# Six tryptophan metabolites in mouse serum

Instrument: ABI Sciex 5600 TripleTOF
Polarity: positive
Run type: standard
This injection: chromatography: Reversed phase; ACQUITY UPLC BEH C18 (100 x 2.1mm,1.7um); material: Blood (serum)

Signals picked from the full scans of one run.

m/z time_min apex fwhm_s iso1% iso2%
234.9458 0.17 6.1e1 16 - -
194.1169 0.22 6.8e2 13 - -
140.9942 0.26 7.5e1 21 - -
138.9713 0.26 5.6e1 21 - -
67.0216 0.26 2.9e1 28 - -
922.0024 0.30 1.5e2 13 - -
172.9543 0.30 1.4e2 16 - -
301.1448 0.30 8.5e1 21 - -
234.0986 0.35 1.1e2 16 - -
256.0800 0.35 1.0e2 23 - -
145.1339 0.35 3.8e1 23 - -
123.9654 0.35 3.7e1 21 - -
164.9208 0.39 4.5e1 10 - -
175.9762 0.39 4.1e1 21 - -
132.9651 0.39 3.3e1 34 - -
253.1785 0.43 6.0e1 18 - -
219.9010 0.43 3.6e1 31 - -
122.9635 0.48 2.0e2 36 - -
68.9933 0.48 1.3e2 39 - -
520.1358 0.48 2.6e1 21 - -
296.8645 0.52 1.3e2 18 - -
436.3467 0.52 1.3e2 21 - -
348.8851 0.52 9.2e1 21 - -
285.2805 0.52 8.0e1 18 - -
223.0967 0.52 7.4e1 21 - -
122.0969 0.52 6.0e1 23 - -
210.9376 0.52 5.9e1 28 - -
336.8620 0.52 5.8e1 39 - -
193.1223 0.52 4.7e1 16 - -
85.9407 0.52 3.9e1 39 - -
53.9391 0.52 3.8e1 16 - -
178.1229 0.56 8.5e1 31 - -
315.8430 0.56 4.2e1 18 - -
276.8961 0.56 4.2e1 18 - -
109.9426 0.56 3.6e1 18 - -
143.0807 0.56 3.1e1 26 - -
144.1013 0.56 2.6e1 23 - -
273.1643 0.61 1.4e2 16 - -
82.9961 0.61 8.0e1 36 - -
284.8335 0.61 7.5e1 34 - -
276.1180 0.61 7.4e1 16 - -
81.9373 0.61 7.1e1 44 - -
280.0934 0.61 6.6e1 21 - -
83.9966 0.61 6.2e1 49 - -
115.9630 0.61 6.0e1 41 - -
301.0730 0.61 5.6e1 13 - -
69.0133 0.61 4.9e1 28 - -
182.9841 0.65 1.2e2 132 - -
140.9607 0.65 8.9e1 60 - -
314.1487 0.65 7.5e1 21 - -
108.9603 0.65 6.7e1 26 - -
72.0808 0.65 4.8e1 62 - -
265.1787 0.65 4.6e1 16 - -
55.0069 0.69 1.6e2 13 - -
235.1687 0.78 1.3e2 10 - -
223.0638 0.78 8.2e1 49 - -
126.9671 0.78 7.0e1 57 - -
446.1173 0.78 3.9e1 21 - -
392.2876 0.82 1.4e2 54 - -
107.9490 0.82 1.0e2 13 - -
257.2445 0.82 7.9e1 16 - -
389.2483 0.82 7.5e1 26 - -
118.9437 0.82 7.5e1 21 - -
359.2028 0.82 7.2e1 47 - -
128.1070 0.82 6.0e1 18 - -
281.0539 0.82 5.8e1 13 - -
56.9644 0.87 4.3e2 13 - -
110.0081 0.87 4.3e2 8 - -
125.9852 0.87 3.3e2 8 - -
61.0071 0.87 3.1e2 8 - -
161.0126 0.87 2.8e2 10 - -
173.0785 0.87 1.3e2 41 - -
275.8873 0.87 1.1e2 49 - -
437.3440 0.87 3.8e1 39 - -
195.1022 0.87 3.4e1 28 - -
393.2955 0.91 9.1e1 18 - -
519.1378 0.91 8.8e1 44 - -
253.1810 0.91 6.2e1 28 - -
130.0079 0.91 4.7e1 16 - -
127.9733 0.91 4.6e1 28 - -
156.0420 0.95 2.6e2 10 - -
226.9516 0.95 1.3e2 18 - -
288.9232 0.95 9.0e1 13 - -
351.0998 0.95 7.4e1 23 - -
293.8558 0.99 7.9e1 18 - -
191.1041 0.99 4.3e1 16 - -
145.4234 0.99 4.0e1 23 - -
341.8440 0.99 2.9e1 16 - -
208.9433 1.04 5.0e2 13 - -
156.9624 1.04 4.6e2 10 - -
195.9117 1.04 4.4e2 18 - -
286.9206 1.04 2.3e2 21 - -
191.9402 1.04 1.8e2 34 - -
129.1017 1.04 8.4e1 10 - -
234.9435 1.04 7.9e1 10 - -
331.8130 1.04 7.4e1 10 - -
218.9287 1.04 6.9e1 26 - -
343.8397 1.04 5.9e1 21 - -
78.9846 1.04 3.7e1 16 - -
165.0910 1.04 3.7e1 13 - -
239.1631 1.04 3.4e1 21 - -
188.9378 1.04 3.1e1 10 - -
245.8926 1.08 1.6e2 36 - -
98.9710 1.08 4.0e1 18 - -
354.8707 1.08 3.6e1 21 - -
53.9383 1.08 2.8e1 23 - -
80.0499 1.12 1.0e2 13 - -
355.0703 1.12 5.1e1 31 - -
253.8370 1.12 4.5e1 57 - -
69.0446 1.12 4.4e1 34 - -
292.1029 1.12 4.2e1 26 - -
144.1006 1.12 3.5e1 21 - -
132.9040 1.12 3.2e1 23 - -
341.0948 1.17 1.2e2 28 - -
239.0899 1.17 1.2e2 67 - -
285.2795 1.17 1.2e2 18 - -
327.0786 1.17 8.3e1 26 - -
279.1577 1.17 8.3e1 39 - -
253.1780 1.17 8.1e1 16 - -
303.8867 1.17 7.7e1 13 - -
373.0984 1.17 6.0e1 28 - -
143.0823 1.17 5.3e1 13 - -
386.1509 1.17 5.2e1 23 - -
175.1095 1.17 4.9e1 18 - -
177.9106 1.17 3.8e1 23 - -
136.0753 1.17 3.7e1 21 - -
365.1050 1.21 3.9e2 8 - -
446.1223 1.21 1.4e2 16 - -
184.9849 1.21 1.2e2 78 - -
372.1042 1.21 9.3e1 39 - -
355.1084 1.21 8.5e1 28 - -
225.9150 1.21 8.2e1 21 - -
273.8899 1.21 6.0e1 16 - -
139.9864 1.21 3.9e1 21 - -
177.0903 1.21 3.8e1 21 - -
87.9433 1.21 3.7e1 21 - -
118.1219 1.25 2.1e2 8 - -
60.0442 1.25 1.7e2 16 - -
221.1530 1.25 6.3e1 31 - -
301.0742 1.25 2.6e1 16 - -
176.9844 1.30 1.2e2 36 - -
145.1323 1.30 7.3e1 16 - -
193.1211 1.30 6.1e1 18 - -
218.9245 1.30 5.0e1 23 - -
293.1443 1.30 4.2e1 23 - -
147.1133 1.30 3.9e1 23 - -
199.1701 1.30 3.0e1 21 - -
131.1171 1.30 2.9e1 18 - -
69.0156 1.30 2.7e1 28 - -
139.1104 1.30 2.3e1 18 - -
137.0599 1.34 2.9e1 13 - -
146.9360 1.38 4.3e1 18 - -
445.1226 1.43 1.2e2 28 - -
148.9751 1.43 3.4e1 18 - -
194.1172 1.47 4.0e2 10 - -
162.9730 1.47 2.9e2 10 - -
129.0517 1.47 2.7e2 18 - -
304.8949 1.51 5.2e1 31 - -
122.9633 1.56 2.2e2 23 - -
108.0805 1.56 1.0e2 16 - -
301.1386 1.56 5.5e1 21 - -
336.1264 1.60 8.9e1 44 - -
355.0676 1.60 6.7e1 31 - -
82.9963 1.60 6.2e1 21 - -
126.9574 1.60 5.6e1 23 - -
81.9373 1.60 4.8e1 31 - -
143.1057 1.60 4.2e1 21 - -
115.9629 1.60 4.0e1 39 - -
196.9153 1.60 4.0e1 13 - -
128.1060 1.60 2.8e1 23 - -
68.9931 1.64 8.8e1 26 - -
293.8563 1.64 6.6e1 13 - -
288.9200 1.64 4.4e1 26 - -
186.9783 1.64 3.5e1 21 - -
219.8965 1.69 3.4e1 18 - -
393.2964 1.73 8.2e1 67 - -
155.0004 1.73 6.0e1 31 - -
241.2520 1.73 4.0e1 16 - -
87.0429 1.73 2.8e1 28 - -
285.8812 1.77 5.8e1 39 - -
209.9438 1.77 5.3e1 18 - -
178.1249 1.77 5.2e1 23 - -
171.0997 1.77 2.7e1 16 - -
131.9668 1.82 1.1e2 36 - -
125.9853 1.82 6.1e1 34 - -
284.8338 1.82 3.4e1 18 - -
177.9123 1.82 2.4e1 18 - -
294.8630 1.86 1.3e2 26 - -
191.9363 1.86 1.2e2 28 - -
288.9252 1.86 8.7e1 31 - -
183.0701 1.86 8.0e1 23 - -
69.0111 1.86 8.0e1 31 - -
100.9559 1.86 7.8e1 47 - -
56.9644 1.86 7.5e1 18 - -
245.8943 1.86 7.5e1 21 - -
333.8132 1.86 6.1e1 21 - -
131.1163 1.86 5.9e1 18 - -
108.9603 1.86 5.8e1 54 - -
126.0552 1.86 5.8e1 21 - -
144.1005 1.86 5.3e1 13 - -
